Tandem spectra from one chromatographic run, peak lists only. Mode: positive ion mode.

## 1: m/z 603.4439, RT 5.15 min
* 125.1451, 4%
* 131.0934, 4%
* 187.1563, 4%
* 203.1515, 5%
* 209.1868, 4%
* 293.0792, 4%
* 307.2322, 4%
* 337.0740, 4%
* 337.1070, 4%
* 365.1428, 14%
* 370.2114, 4%
* 395.2039, 4%
* 589.3609, 4%
* 600.3100, 4%
* 600.4185, 12%
* 601.2928, 4%
* 601.3977, 9%
* 603.4421, 100%

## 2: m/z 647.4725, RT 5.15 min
* 337.0459, 3%
* 337.1045, 100%
* 338.1085, 15%
* 610.5669, 3%
* 645.4244, 3%
* 647.4668, 52%

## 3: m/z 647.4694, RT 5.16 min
* 133.0884, 2%
* 337.1053, 100%
* 338.1102, 7%
* 644.0140, 3%
* 645.4377, 3%
* 647.4701, 42%

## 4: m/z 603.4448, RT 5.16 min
* 124.0761, 3%
* 173.1274, 3%
* 221.2239, 3%
* 233.1491, 3%
* 263.1809, 3%
* 270.1072, 3%
* 336.2753, 3%
* 337.1087, 3%
* 365.1316, 5%
* 366.1355, 4%
* 486.7889, 4%
* 501.4206, 3%
* 559.4988, 3%
* 600.1699, 4%
* 600.4271, 4%
* 601.4294, 7%
* 601.4854, 3%
* 603.4436, 100%

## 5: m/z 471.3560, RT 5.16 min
* 121.0578, 10%
* 133.0819, 10%
* 137.0564, 11%
* 163.0694, 11%
* 163.1505, 11%
* 174.0954, 11%
* 203.1478, 20%
* 219.2069, 10%
* 233.0773, 10%
* 368.3087, 12%
* 383.3383, 13%
* 423.3268, 18%
* 425.3492, 13%
* 426.3420, 27%
* 453.3388, 100%
* 454.3465, 43%
* 469.3316, 16%
* 469.3719, 18%

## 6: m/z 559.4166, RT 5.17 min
* 163.0731, 2%
* 163.9469, 2%
* 231.2167, 2%
* 244.0495, 3%
* 289.1813, 2%
* 293.2072, 3%
* 307.7262, 2%
* 314.2815, 3%
* 478.2227, 2%
* 520.2985, 2%
* 524.3589, 3%
* 525.2778, 3%
* 555.8799, 2%
* 556.4131, 3%
* 557.3585, 6%
* 557.4047, 4%
* 557.6523, 3%
* 559.4190, 100%

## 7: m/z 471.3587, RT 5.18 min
* 195.1370, 3%
* 222.1607, 3%
* 235.9766, 5%
* 246.1483, 2%
* 317.3046, 4%
* 321.2385, 3%
* 348.2772, 2%
* 378.3821, 2%
* 383.3311, 2%
* 389.2781, 3%
* 425.3430, 4%
* 426.3250, 3%
* 426.3534, 3%
* 451.3485, 3%
* 453.3375, 10%
* 455.2282, 2%
* 469.3509, 8%
* 471.3655, 100%

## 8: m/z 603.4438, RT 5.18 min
* 146.0916, 3%
* 169.1238, 2%
* 177.1195, 3%
* 179.1439, 2%
* 207.1380, 2%
* 233.2415, 2%
* 252.2119, 2%
* 259.2410, 2%
* 286.1015, 2%
* 287.2827, 2%
* 336.2203, 2%
* 337.1028, 3%
* 365.1320, 5%
* 487.2617, 2%
* 600.4299, 6%
* 601.3215, 4%
* 601.4451, 3%
* 603.4477, 100%

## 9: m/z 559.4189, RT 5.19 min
* 99.1070, 3%
* 147.1146, 3%
* 149.0559, 4%
* 151.1032, 3%
* 220.0665, 2%
* 282.1383, 2%
* 312.1913, 3%
* 317.1818, 2%
* 337.1112, 5%
* 419.3661, 5%
* 449.2976, 3%
* 515.3900, 2%
* 550.0806, 3%
* 556.4033, 4%
* 556.4365, 3%
* 557.3153, 4%
* 557.3918, 10%
* 559.4167, 100%

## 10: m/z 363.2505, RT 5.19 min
* 85.0974, 9%
* 87.0390, 5%
* 105.0297, 7%
* 113.0196, 9%
* 149.0232, 5%
* 165.1504, 6%
* 166.1318, 5%
* 181.1332, 6%
* 198.1472, 5%
* 226.1221, 6%
* 243.0956, 15%
* 263.0980, 6%
* 267.0599, 4%
* 298.2498, 6%
* 336.1613, 10%
* 361.2781, 5%
* 361.3752, 6%
* 363.2527, 100%

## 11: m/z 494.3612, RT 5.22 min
* 155.0092, 13%
* 167.1811, 8%
* 229.0451, 8%
* 250.9896, 9%
* 251.1187, 9%
* 277.3214, 11%
* 283.1788, 23%
* 322.3521, 36%
* 324.3538, 11%
* 340.3669, 23%
* 363.3033, 9%
* 365.1905, 11%
* 366.1954, 13%
* 393.2338, 10%
* 441.2004, 12%
* 477.3381, 14%
* 492.2964, 9%
* 494.3601, 100%

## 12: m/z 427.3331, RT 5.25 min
* 86.0553, 33%
* 155.0730, 39%
* 225.9891, 41%
* 233.1936, 38%
* 266.2530, 41%
* 281.2480, 36%
* 306.7155, 52%
* 338.6654, 49%
* 340.2779, 36%
* 381.3127, 31%
* 382.3216, 59%
* 409.3157, 54%
* 410.3030, 52%
* 411.3572, 97%
* 412.3721, 59%
* 425.2166, 100%
* 425.2786, 41%
* 425.3690, 62%

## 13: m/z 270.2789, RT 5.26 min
* 149.0423, 8%
* 169.1261, 6%
* 212.9191, 8%
* 237.1350, 8%
* 270.2789, 100%

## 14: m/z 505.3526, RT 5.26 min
* 83.0497, 4%
* 151.0681, 4%
* 174.9814, 3%
* 228.9903, 4%
* 230.1579, 3%
* 241.1293, 4%
* 300.2931, 5%
* 331.2560, 4%
* 352.2857, 5%
* 393.1496, 5%
* 419.2462, 6%
* 426.2406, 4%
* 452.2898, 4%
* 483.1365, 4%
* 487.3938, 5%
* 503.3315, 9%
* 503.4229, 10%
* 505.3482, 100%

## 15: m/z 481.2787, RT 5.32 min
* 121.0613, 4%
* 133.0830, 7%
* 149.0607, 5%
* 150.0631, 4%
* 165.0565, 6%
* 219.1375, 5%
* 221.1091, 8%
* 228.9357, 5%
* 255.0586, 4%
* 283.1350, 4%
* 426.3495, 8%
* 441.3883, 4%
* 443.3493, 7%
* 460.6789, 5%
* 461.3714, 6%
* 479.2649, 6%
* 479.3333, 8%
* 481.2774, 100%

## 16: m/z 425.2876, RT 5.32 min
* 134.0673, 6%
* 137.0540, 6%
* 162.9758, 17%
* 166.0905, 6%
* 174.1054, 30%
* 180.9900, 18%
* 228.0367, 5%
* 251.1563, 4%
* 259.1465, 10%
* 293.1335, 4%
* 293.2561, 9%
* 295.2261, 7%
* 313.2100, 6%
* 315.1130, 5%
* 373.2765, 5%
* 409.2856, 6%
* 423.2454, 5%
* 425.2862, 100%

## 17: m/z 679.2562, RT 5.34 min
* 337.1030, 60%
* 338.1058, 4%
* 344.2997, 2%
* 353.2827, 2%
* 365.0756, 2%
* 365.1369, 100%
* 366.1411, 28%
* 458.7094, 2%
* 493.3788, 2%
* 514.4503, 2%
* 546.4791, 3%
* 583.3093, 2%
* 677.3488, 2%
* 677.3771, 3%
* 677.4764, 2%

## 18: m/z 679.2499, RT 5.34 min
* 337.1058, 50%
* 338.1138, 18%
* 339.1091, 2%
* 365.1362, 100%
* 366.1396, 33%
* 677.5040, 3%

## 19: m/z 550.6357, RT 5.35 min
* 133.0829, 2%
* 218.1133, 4%
* 284.9930, 2%
* 298.3470, 6%
* 333.1206, 2%
* 337.1018, 6%
* 353.2666, 3%
* 383.3692, 2%
* 422.2285, 4%
* 438.7953, 3%
* 502.4239, 3%
* 517.8837, 2%
* 521.1673, 4%
* 547.3545, 4%
* 547.4501, 4%
* 548.3994, 3%
* 548.6309, 3%
* 550.6309, 100%

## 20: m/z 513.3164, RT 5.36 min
* 86.0924, 8%
* 95.0818, 9%
* 142.0267, 14%
* 166.0832, 13%
* 173.0668, 9%
* 183.0665, 11%
* 241.1628, 10%
* 259.9430, 11%
* 269.0057, 10%
* 314.2320, 9%
* 337.1794, 8%
* 375.2789, 8%
* 419.8029, 8%
* 445.2283, 9%
* 493.3900, 11%
* 511.3481, 34%
* 511.4118, 11%
* 513.3207, 100%

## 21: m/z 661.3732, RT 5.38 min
* 207.0978, 3%
* 219.1341, 2%
* 337.1050, 100%
* 338.1102, 14%
* 339.1161, 5%
* 347.2562, 25%
* 348.2588, 9%
* 623.4890, 2%
* 658.4109, 3%
* 658.4453, 3%
* 659.4431, 3%
* 659.4901, 2%
* 661.3773, 4%

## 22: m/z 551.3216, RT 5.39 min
* 173.1085, 3%
* 193.1301, 2%
* 291.0251, 3%
* 293.9631, 2%
* 298.3420, 6%
* 303.0091, 3%
* 304.1738, 3%
* 315.2673, 3%
* 337.1205, 3%
* 382.9069, 3%
* 450.2735, 3%
* 477.2496, 4%
* 478.2554, 4%
* 496.2703, 3%
* 498.5989, 3%
* 548.8560, 3%
* 549.3051, 14%
* 551.3183, 100%

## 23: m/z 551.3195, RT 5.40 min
* 85.0941, 3%
* 211.1538, 4%
* 298.3522, 7%
* 319.1106, 3%
* 327.2052, 3%
* 327.2612, 3%
* 356.0480, 4%
* 371.0922, 5%
* 450.2627, 3%
* 493.2120, 4%
* 511.3470, 6%
* 548.3848, 4%
* 549.2416, 4%
* 549.2971, 9%
* 549.3736, 12%
* 549.4158, 5%
* 549.4459, 5%
* 551.3205, 100%

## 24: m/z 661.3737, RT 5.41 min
* 89.0643, 4%
* 147.1006, 4%
* 289.2419, 5%
* 293.1819, 4%
* 333.1800, 5%
* 335.2473, 4%
* 337.1028, 100%
* 338.1106, 16%
* 339.1182, 8%
* 347.2588, 24%
* 348.2624, 10%
* 351.1377, 4%
* 407.9935, 5%
* 496.2632, 4%
* 580.2635, 5%
* 638.2217, 5%
* 658.4869, 4%
* 659.5001, 7%

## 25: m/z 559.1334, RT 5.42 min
* 153.0913, 2%
* 215.1378, 1%
* 225.0451, 2%
* 299.0704, 3%
* 301.0678, 2%
* 338.2299, 2%
* 355.0782, 3%
* 356.0638, 2%
* 357.0688, 3%
* 371.0810, 1%
* 371.1326, 2%
* 373.0995, 5%
* 541.3502, 2%
* 556.3453, 2%
* 557.3428, 4%
* 557.3971, 2%
* 557.4437, 2%
* 559.1309, 100%

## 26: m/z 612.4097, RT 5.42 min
* 89.0554, 4%
* 131.0658, 4%
* 157.1094, 5%
* 191.1434, 4%
* 205.0950, 4%
* 283.2645, 10%
* 337.1072, 12%
* 358.8785, 4%
* 444.1009, 4%
* 461.1710, 5%
* 583.0124, 4%
* 594.5379, 4%
* 609.3672, 4%
* 609.4152, 6%
* 609.4604, 4%
* 610.3867, 5%
* 610.5692, 4%
* 612.4146, 100%

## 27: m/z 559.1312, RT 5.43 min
* 200.1263, 3%
* 223.0617, 4%
* 224.0567, 2%
* 225.0606, 4%
* 227.0412, 3%
* 287.0190, 2%
* 301.0615, 3%
* 355.0761, 3%
* 356.0714, 2%
* 357.0644, 9%
* 358.0690, 5%
* 372.0981, 3%
* 373.0936, 2%
* 374.1049, 4%
* 375.0923, 2%
* 557.3375, 5%
* 557.4637, 3%
* 559.1318, 100%

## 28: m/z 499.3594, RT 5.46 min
* 81.0687, 16%
* 155.0014, 9%
* 161.0960, 7%
* 165.1309, 11%
* 167.0315, 8%
* 198.1304, 8%
* 299.2376, 8%
* 313.2701, 8%
* 318.9486, 12%
* 319.2297, 8%
* 442.8186, 8%
* 478.3441, 9%
* 496.3757, 17%
* 497.2744, 16%
* 497.3062, 13%
* 497.3523, 17%
* 497.3898, 13%
* 499.3595, 100%

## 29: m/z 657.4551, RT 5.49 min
* 139.0736, 3%
* 201.1150, 3%
* 339.0948, 4%
* 341.1157, 3%
* 347.1766, 3%
* 391.0853, 3%
* 415.2451, 3%
* 515.2399, 2%
* 528.3668, 3%
* 549.4728, 3%
* 575.3621, 3%
* 616.1442, 3%
* 624.3759, 3%
* 637.3928, 2%
* 638.4080, 3%
* 651.4023, 4%
* 652.2426, 3%
* 657.4540, 100%

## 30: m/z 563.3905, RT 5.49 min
* 133.0792, 9%
* 165.0850, 15%
* 207.0984, 20%
* 207.1343, 100%
* 208.1303, 10%
* 211.1481, 11%
* 250.1466, 10%
* 251.1279, 25%
* 266.1543, 30%
* 267.1515, 32%
* 298.1391, 14%
* 310.2790, 11%
* 447.3593, 14%
* 448.8723, 12%
* 542.5645, 10%
* 560.4289, 36%
* 561.4136, 70%
* 563.3878, 64%

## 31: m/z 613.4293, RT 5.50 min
* 173.1334, 3%
* 216.1952, 3%
* 299.1309, 3%
* 332.1160, 3%
* 337.1025, 4%
* 339.1086, 2%
* 411.3477, 3%
* 457.0540, 2%
* 506.2274, 3%
* 561.3652, 3%
* 610.5916, 3%
* 610.9003, 5%
* 611.3267, 5%
* 611.4026, 7%
* 611.4247, 8%
* 611.5161, 3%
* 611.9120, 6%
* 613.4298, 100%

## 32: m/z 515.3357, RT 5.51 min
* 177.1001, 4%
* 179.1839, 4%
* 185.1228, 5%
* 278.1548, 8%
* 289.1799, 3%
* 347.1982, 4%
* 415.2443, 3%
* 437.3391, 4%
* 449.8192, 3%
* 459.3229, 3%
* 475.3119, 5%
* 476.2942, 4%
* 499.3812, 3%
* 500.4209, 3%
* 507.8206, 3%
* 513.3074, 8%
* 513.3506, 8%
* 515.3362, 100%

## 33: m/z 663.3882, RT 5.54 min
* 144.0774, 4%
* 171.0107, 3%
* 217.0911, 3%
* 315.2937, 5%
* 323.2047, 3%
* 333.2977, 3%
* 337.1061, 100%
* 338.1100, 14%
* 339.1049, 7%
* 349.2711, 20%
* 350.2675, 9%
* 353.7114, 3%
* 365.1396, 5%
* 495.2867, 3%
* 504.0963, 4%
* 523.0555, 3%
* 661.4103, 6%
* 661.4628, 7%

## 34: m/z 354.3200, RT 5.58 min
* 75.0213, 9%
* 77.0008, 8%
* 107.0472, 6%
* 113.0731, 11%
* 117.0710, 10%
* 131.0865, 25%
* 147.0825, 6%
* 275.1585, 6%
* 295.2816, 9%
* 313.2961, 28%
* 314.2886, 9%
* 329.3119, 8%
* 330.2908, 8%
* 331.3019, 100%
* 332.3068, 23%
* 333.3087, 14%
* 349.3223, 11%
* 354.3215, 67%

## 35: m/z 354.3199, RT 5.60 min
* 95.0139, 11%
* 103.0687, 13%
* 117.0689, 9%
* 125.1375, 9%
* 127.0897, 13%
* 131.0874, 18%
* 137.1309, 10%
* 145.1014, 16%
* 147.0811, 34%
* 249.1720, 9%
* 263.2416, 19%
* 313.2971, 27%
* 331.3048, 100%
* 332.3036, 26%
* 333.7622, 11%
* 336.2867, 10%
* 349.3113, 24%
* 354.3202, 80%

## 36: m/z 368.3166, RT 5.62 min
* 125.1324, 4%
* 155.1365, 5%
* 177.0962, 4%
* 192.1804, 5%
* 244.1056, 4%
* 261.0316, 5%
* 263.2352, 8%
* 274.9142, 7%
* 279.2726, 4%
* 280.2629, 18%
* 286.2986, 5%
* 324.3114, 4%
* 326.3052, 15%
* 327.3091, 4%
* 351.3280, 5%
* 366.0830, 4%
* 366.1403, 100%
* 368.3171, 49%

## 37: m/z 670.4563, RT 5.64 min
* 117.0827, 9%
* 199.1195, 11%
* 203.1475, 11%
* 242.2115, 9%
* 267.1475, 11%
* 325.1982, 9%
* 329.2633, 10%
* 338.1065, 11%
* 343.1610, 10%
* 354.8044, 11%
* 366.1452, 14%
* 644.6047, 11%
* 654.5452, 10%
* 667.4616, 9%
* 667.5312, 9%
* 668.3466, 13%
* 668.5253, 9%
* 670.4520, 100%

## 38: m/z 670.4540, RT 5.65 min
* 163.1559, 11%
* 171.0110, 6%
* 291.1020, 6%
* 317.0697, 6%
* 325.1944, 6%
* 339.1555, 5%
* 371.7932, 11%
* 373.8138, 8%
* 389.2460, 8%
* 430.0896, 8%
* 507.4307, 6%
* 601.2950, 6%
* 644.5965, 19%
* 653.9721, 5%
* 667.4998, 12%
* 667.9819, 13%
* 668.5112, 11%
* 670.4575, 100%

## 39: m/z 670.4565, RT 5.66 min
* 80.0500, 6%
* 137.0053, 6%
* 287.0864, 6%
* 289.0961, 10%
* 337.1862, 5%
* 365.1433, 7%
* 371.2347, 6%
* 392.3398, 5%
* 505.3359, 7%
* 507.4516, 5%
* 643.5842, 6%
* 645.5919, 8%
* 650.2601, 6%
* 663.5565, 5%
* 667.3930, 8%
* 667.4471, 5%
* 668.4205, 8%
* 670.4564, 100%

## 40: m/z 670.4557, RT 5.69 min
* 121.0097, 4%
* 155.1004, 6%
* 170.0085, 7%
* 171.0126, 5%
* 186.1268, 7%
* 222.2293, 4%
* 273.2007, 5%
* 325.2394, 5%
* 327.1713, 5%
* 353.1474, 5%
* 430.7132, 5%
* 607.0423, 6%
* 633.4238, 6%
* 638.4930, 6%
* 644.5820, 8%
* 667.5270, 6%
* 668.5165, 12%
* 670.4563, 100%

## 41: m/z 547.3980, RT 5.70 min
* 108.0452, 25%
* 155.0369, 25%
* 157.1030, 22%
* 207.0974, 25%
* 215.0247, 25%
* 221.1133, 52%
* 235.1334, 26%
* 269.0470, 22%
* 282.1459, 63%
* 373.3108, 36%
* 393.2624, 46%
* 430.3709, 25%
* 525.4087, 37%
* 527.9173, 28%
* 533.3466, 29%
* 545.4077, 46%
* 545.4885, 33%
* 547.4016, 100%

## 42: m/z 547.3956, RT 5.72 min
* 108.0533, 15%
* 153.1264, 22%
* 153.9906, 16%
* 207.0972, 100%
* 209.1066, 21%
* 213.1557, 15%
* 275.2629, 14%
* 282.1441, 25%
* 319.2319, 17%
* 337.1018, 35%
* 338.0982, 23%
* 349.2737, 16%
* 378.2905, 17%
* 379.2410, 17%
* 432.9796, 14%
* 509.2206, 16%
* 545.3148, 16%
* 545.3871, 19%

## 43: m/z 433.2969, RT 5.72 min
* 151.0701, 9%
* 171.0115, 11%
* 180.9800, 15%
* 197.0160, 18%
* 197.9612, 10%
* 199.0052, 16%
* 210.9911, 15%
* 213.0023, 36%
* 229.9991, 17%
* 245.2337, 11%
* 267.0854, 18%
* 268.0894, 17%
* 301.0976, 12%
* 413.3298, 10%
* 416.3503, 9%
* 431.2764, 16%
* 431.3519, 9%
* 433.2996, 100%

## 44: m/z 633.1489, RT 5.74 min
* 224.0712, 5%
* 225.0623, 3%
* 227.0412, 3%
* 285.0173, 3%
* 299.0749, 4%
* 300.0636, 3%
* 301.0590, 3%
* 309.2732, 3%
* 355.0667, 4%
* 357.0702, 13%
* 358.0838, 3%
* 361.0275, 7%
* 371.1006, 4%
* 373.0963, 9%
* 432.0888, 3%
* 445.1108, 3%
* 631.4380, 5%
* 633.1498, 100%

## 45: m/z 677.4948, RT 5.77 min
* 108.0821, 3%
* 117.0893, 11%
* 166.1264, 5%
* 175.1327, 17%
* 203.1802, 3%
* 204.1523, 4%
* 233.1764, 7%
* 243.0952, 3%
* 337.1024, 56%
* 338.1095, 18%
* 338.1505, 3%
* 349.2666, 6%
* 365.1375, 100%
* 366.1405, 23%
* 366.1740, 4%
* 367.1438, 9%
* 527.3815, 4%
* 541.3884, 4%

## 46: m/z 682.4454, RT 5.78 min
* 138.0505, 4%
* 189.1586, 10%
* 203.1775, 4%
* 224.1734, 4%
* 233.1743, 4%
* 259.2064, 3%
* 337.1045, 51%
* 338.1086, 14%
* 339.1110, 3%
* 355.0753, 4%
* 365.1371, 100%
* 366.1393, 25%
* 367.1405, 9%
* 405.3527, 3%
* 423.3642, 8%
* 527.3860, 16%
* 528.3924, 4%
* 679.4521, 4%

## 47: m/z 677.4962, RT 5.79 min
* 108.0817, 18%
* 117.0866, 6%
* 137.1008, 5%
* 166.1254, 8%
* 175.1304, 15%
* 176.1357, 4%
* 195.1457, 9%
* 204.1544, 8%
* 233.1739, 13%
* 262.2008, 4%
* 291.2184, 6%
* 337.1028, 30%
* 338.1060, 11%
* 365.1360, 100%
* 366.1405, 22%
* 407.3096, 4%
* 425.3182, 4%
* 675.4901, 4%

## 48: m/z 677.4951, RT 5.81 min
* 108.0822, 9%
* 117.0855, 7%
* 137.1048, 7%
* 175.1317, 17%
* 195.1445, 3%
* 204.1529, 8%
* 231.1581, 2%
* 233.1747, 10%
* 249.1464, 2%
* 262.1950, 6%
* 273.2062, 2%
* 320.7379, 2%
* 337.1058, 59%
* 351.2294, 3%
* 365.0836, 2%
* 365.1361, 100%
* 366.1379, 9%
* 425.3094, 2%

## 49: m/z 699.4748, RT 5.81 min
* 189.9991, 4%
* 214.1336, 6%
* 215.1449, 4%
* 244.1589, 4%
* 307.3009, 4%
* 327.0723, 4%
* 337.1057, 10%
* 339.1007, 4%
* 355.0699, 8%
* 365.1913, 4%
* 402.9995, 6%
* 445.1196, 4%
* 665.7137, 5%
* 666.6299, 4%
* 679.4655, 6%
* 696.5099, 4%
* 697.5242, 6%
* 699.4792, 100%

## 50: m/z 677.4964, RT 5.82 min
* 87.0380, 4%
* 99.0776, 5%
* 108.0814, 13%
* 117.0880, 9%
* 118.0951, 3%
* 137.1046, 8%
* 166.1257, 7%
* 175.1328, 17%
* 204.1579, 9%
* 233.1774, 3%
* 234.1762, 4%
* 291.2171, 8%
* 337.1046, 55%
* 338.1053, 8%
* 365.1371, 100%
* 366.1377, 32%
* 367.1390, 3%
* 367.2710, 4%

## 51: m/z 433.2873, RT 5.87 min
* 118.0825, 49%
* 179.0020, 70%
* 194.9982, 54%
* 197.0099, 74%
* 210.9877, 77%
* 211.9911, 46%
* 213.0078, 75%
* 214.9821, 66%
* 215.0092, 54%
* 216.9574, 49%
* 229.0032, 100%
* 229.9974, 77%
* 230.9514, 56%
* 247.0004, 57%
* 267.0987, 82%
* 281.1056, 85%
* 283.0829, 92%
* 416.3286, 51%

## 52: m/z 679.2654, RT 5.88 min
* 337.1039, 47%
* 338.1076, 11%
* 365.1369, 100%
* 365.1866, 2%
* 366.1416, 15%
* 367.1415, 5%

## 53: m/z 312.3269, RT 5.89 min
* 105.0269, 3%
* 111.1132, 2%
* 149.0607, 20%
* 173.9528, 2%
* 187.1536, 3%
* 210.0995, 2%
* 210.1612, 2%
* 211.1806, 2%
* 225.0383, 2%
* 243.1314, 2%
* 249.1824, 2%
* 268.2947, 2%
* 275.1669, 2%
* 293.2767, 2%
* 308.9045, 2%
* 312.3259, 100%

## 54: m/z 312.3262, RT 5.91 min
* 98.0562, 2%
* 149.0557, 19%
* 161.1286, 2%
* 183.1364, 4%
* 187.1176, 2%
* 200.1142, 2%
* 223.1464, 2%
* 236.8790, 4%
* 237.1098, 3%
* 248.1109, 2%
* 255.1665, 4%
* 272.8930, 2%
* 290.0723, 3%
* 306.9076, 2%
* 310.2906, 2%
* 310.3206, 3%
* 312.3262, 100%

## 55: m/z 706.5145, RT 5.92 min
* 108.0804, 42%
* 115.0755, 16%
* 117.0852, 19%
* 137.1026, 19%
* 159.1330, 18%
* 166.1280, 26%
* 175.1328, 79%
* 195.1492, 21%
* 204.1532, 30%
* 215.1502, 10%
* 233.1771, 57%
* 262.2118, 10%
* 291.2138, 26%
* 337.1044, 17%
* 365.1365, 100%
* 366.1402, 23%
* 367.1332, 14%
* 367.1740, 10%

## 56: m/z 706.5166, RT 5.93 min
* 108.0819, 25%
* 115.0731, 8%
* 117.0874, 19%
* 137.1024, 14%
* 157.1235, 10%
* 166.1244, 7%
* 175.1307, 25%
* 195.1472, 7%
* 204.1532, 21%
* 231.1582, 10%
* 233.1749, 32%
* 262.1951, 10%
* 291.2143, 13%
* 311.2350, 7%
* 337.1074, 6%
* 365.1362, 100%
* 366.1361, 21%
* 405.2888, 8%

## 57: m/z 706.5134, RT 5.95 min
* 99.0771, 10%
* 108.0824, 39%
* 115.0735, 22%
* 117.0849, 47%
* 137.1028, 26%
* 157.1135, 10%
* 166.1262, 21%
* 175.1332, 52%
* 204.1525, 30%
* 224.1706, 11%
* 233.1734, 56%
* 234.1807, 11%
* 262.1936, 24%
* 291.2177, 28%
* 337.1053, 14%
* 365.1356, 100%
* 366.1363, 16%
* 367.2630, 10%

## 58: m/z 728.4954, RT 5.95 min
* 243.1578, 4%
* 278.1810, 3%
* 282.6936, 3%
* 332.2108, 4%
* 337.1063, 12%
* 338.1140, 4%
* 339.2625, 7%
* 365.1393, 4%
* 414.2995, 55%
* 415.3051, 5%
* 476.3481, 5%
* 661.9184, 4%
* 696.5620, 4%
* 714.5674, 9%
* 717.5424, 4%
* 723.6409, 4%
* 726.5013, 11%
* 728.4965, 100%

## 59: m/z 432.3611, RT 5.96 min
* 123.1123, 11%
* 151.0734, 18%
* 152.0774, 15%
* 164.0826, 12%
* 191.1069, 100%
* 192.1087, 25%
* 197.0106, 16%
* 198.0077, 14%
* 213.0062, 19%
* 229.0018, 19%
* 230.9964, 12%
* 247.0153, 28%
* 312.2925, 12%
* 394.3534, 11%
* 414.3582, 20%
* 415.3535, 11%
* 430.3782, 19%
* 432.3608, 78%

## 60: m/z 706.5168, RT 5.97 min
* 101.0928, 9%
* 108.0829, 14%
* 115.0712, 12%
* 117.0884, 24%
* 137.1059, 11%
* 175.1300, 22%
* 229.1391, 9%
* 233.1741, 19%
* 234.1759, 10%
* 258.1617, 7%
* 262.1905, 17%
* 291.2083, 11%
* 338.1019, 8%
* 349.2699, 8%
* 365.1359, 100%
* 366.1439, 23%
* 367.2641, 11%
* 541.3925, 11%

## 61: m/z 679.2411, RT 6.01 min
* 190.8999, 3%
* 213.1137, 2%
* 337.1043, 53%
* 338.1075, 12%
* 364.2097, 2%
* 365.1367, 100%
* 366.1399, 14%

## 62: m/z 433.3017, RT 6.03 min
* 173.1296, 9%
* 194.9894, 11%
* 195.0269, 11%
* 196.9682, 9%
* 197.0074, 15%
* 198.9926, 17%
* 213.0053, 24%
* 214.9838, 10%
* 215.0206, 9%
* 229.0003, 37%
* 247.0105, 19%
* 267.0921, 16%
* 281.1016, 9%
* 311.3045, 12%
* 330.8515, 9%
* 400.3612, 10%
* 431.3957, 11%
* 433.3004, 100%

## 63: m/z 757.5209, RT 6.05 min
* 125.1286, 3%
* 175.1317, 4%
* 207.1253, 4%
* 231.1587, 4%
* 273.1924, 6%
* 279.0413, 4%
* 337.1089, 5%
* 338.1187, 5%
* 340.7286, 4%
* 360.2776, 4%
* 365.1261, 4%
* 445.2364, 9%
* 492.1277, 4%
* 563.4069, 3%
* 638.0519, 4%
* 747.0325, 5%
* 753.4924, 4%
* 757.5142, 100%

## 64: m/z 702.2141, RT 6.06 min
* 223.0613, 40%
* 225.0427, 21%
* 285.0070, 21%
* 297.0783, 42%
* 299.0620, 56%
* 337.1040, 15%
* 355.0688, 100%
* 356.0705, 38%
* 359.0277, 22%
* 365.1400, 23%
* 371.1023, 79%
* 372.1037, 35%
* 373.0998, 29%
* 429.0885, 43%
* 430.0908, 18%
* 445.1204, 50%
* 446.1227, 25%
* 447.1129, 17%

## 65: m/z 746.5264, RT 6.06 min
* 117.0874, 42%
* 175.1328, 43%
* 185.1183, 26%
* 186.1208, 92%
* 215.1440, 34%
* 233.1812, 27%
* 244.1648, 100%
* 273.1868, 43%
* 291.2180, 33%
* 301.1992, 25%
* 313.2005, 26%
* 331.2297, 24%
* 389.2519, 26%
* 447.2994, 20%
* 503.3194, 20%
* 505.3336, 40%
* 561.3488, 22%
* 563.3728, 20%

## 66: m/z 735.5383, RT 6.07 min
* 99.0767, 34%
* 101.0931, 26%
* 117.0880, 44%
* 137.1051, 48%
* 166.1261, 47%
* 174.1240, 27%
* 175.1317, 83%
* 204.1527, 46%
* 233.1755, 37%
* 262.1938, 46%
* 291.2177, 35%
* 292.2175, 24%
* 320.2381, 27%
* 425.3042, 18%
* 554.5149, 84%
* 556.5180, 18%
* 572.5229, 100%
* 573.5272, 24%

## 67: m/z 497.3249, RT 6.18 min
* 137.0072, 19%
* 173.0724, 7%
* 241.0210, 11%
* 268.0886, 7%
* 270.3091, 7%
* 318.7943, 11%
* 324.2724, 9%
* 336.8081, 16%
* 426.8028, 10%
* 433.7612, 8%
* 460.3896, 9%
* 476.3944, 8%
* 489.7236, 7%
* 489.8142, 12%
* 495.3537, 8%
* 495.4624, 8%
* 495.5707, 7%
* 497.3206, 100%

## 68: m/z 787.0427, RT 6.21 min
* 108.0931, 4%
* 175.9162, 4%
* 273.7001, 5%
* 331.2316, 4%
* 337.1012, 5%
* 365.1393, 6%
* 374.9966, 5%
* 441.3087, 4%
* 469.3295, 4%
* 506.3365, 4%
* 621.0114, 6%
* 688.2609, 4%
* 737.4792, 4%
* 781.7057, 4%
* 783.5281, 4%
* 784.1843, 4%
* 785.5342, 29%
* 787.0403, 100%

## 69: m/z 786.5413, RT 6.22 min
* 115.0716, 3%
* 225.0428, 4%
* 233.1279, 4%
* 233.2384, 3%
* 285.1326, 3%
* 331.2257, 3%
* 338.1068, 3%
* 365.1360, 8%
* 366.1064, 4%
* 389.2334, 3%
* 621.4200, 4%
* 628.7087, 3%
* 738.4872, 4%
* 741.1793, 3%
* 783.5906, 3%
* 784.0563, 7%
* 784.5561, 17%
* 786.5389, 100%

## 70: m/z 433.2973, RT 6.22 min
* 164.9874, 5%
* 179.0002, 6%
* 194.9975, 8%
* 196.9749, 6%
* 197.0117, 7%
* 210.9943, 6%
* 213.0060, 11%
* 214.0101, 5%
* 214.9736, 4%
* 229.0000, 21%
* 232.9940, 5%
* 247.0118, 5%
* 267.0947, 15%
* 281.1116, 5%
* 282.1191, 9%
* 413.3828, 9%
* 431.3944, 5%
* 433.2979, 100%

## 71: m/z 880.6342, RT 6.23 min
* 244.1670, 5%
* 254.2757, 4%
* 261.1283, 4%
* 272.2628, 6%
* 284.2922, 13%
* 366.1376, 3%
* 415.0657, 3%
* 432.9713, 3%
* 520.4994, 7%
* 538.5288, 27%
* 539.5219, 13%
* 540.5329, 5%
* 556.5301, 100%
* 557.5410, 40%
* 558.5590, 8%
* 719.5834, 4%
* 747.4451, 4%
* 751.5329, 3%

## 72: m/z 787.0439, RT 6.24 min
* 99.0786, 4%
* 157.1004, 6%
* 186.1267, 5%
* 244.1586, 5%
* 287.1829, 4%
* 337.1082, 12%
* 360.2438, 9%
* 367.1491, 8%
* 448.8268, 5%
* 591.8774, 7%
* 592.4343, 5%
* 621.5425, 6%
* 713.0934, 5%
* 783.5487, 6%
* 784.0600, 9%
* 784.5214, 7%
* 785.5344, 39%
* 787.0374, 100%

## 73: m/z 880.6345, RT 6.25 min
* 125.0742, 2%
* 272.2540, 4%
* 284.2970, 10%
* 337.1031, 2%
* 520.5270, 2%
* 538.5197, 20%
* 539.5272, 9%
* 556.4698, 2%
* 556.5294, 100%
* 557.1500, 2%
* 557.5336, 44%
* 558.5349, 7%
* 717.4156, 2%
* 718.5717, 2%
* 821.0270, 3%
* 880.6396, 4%

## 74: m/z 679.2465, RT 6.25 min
* 337.1056, 54%
* 338.1108, 8%
* 365.1371, 100%
* 366.1421, 27%
* 367.1418, 7%

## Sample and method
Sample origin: Homo sapiens
Instrument: maXis
Dataset: DrugMetabolism
Keywords: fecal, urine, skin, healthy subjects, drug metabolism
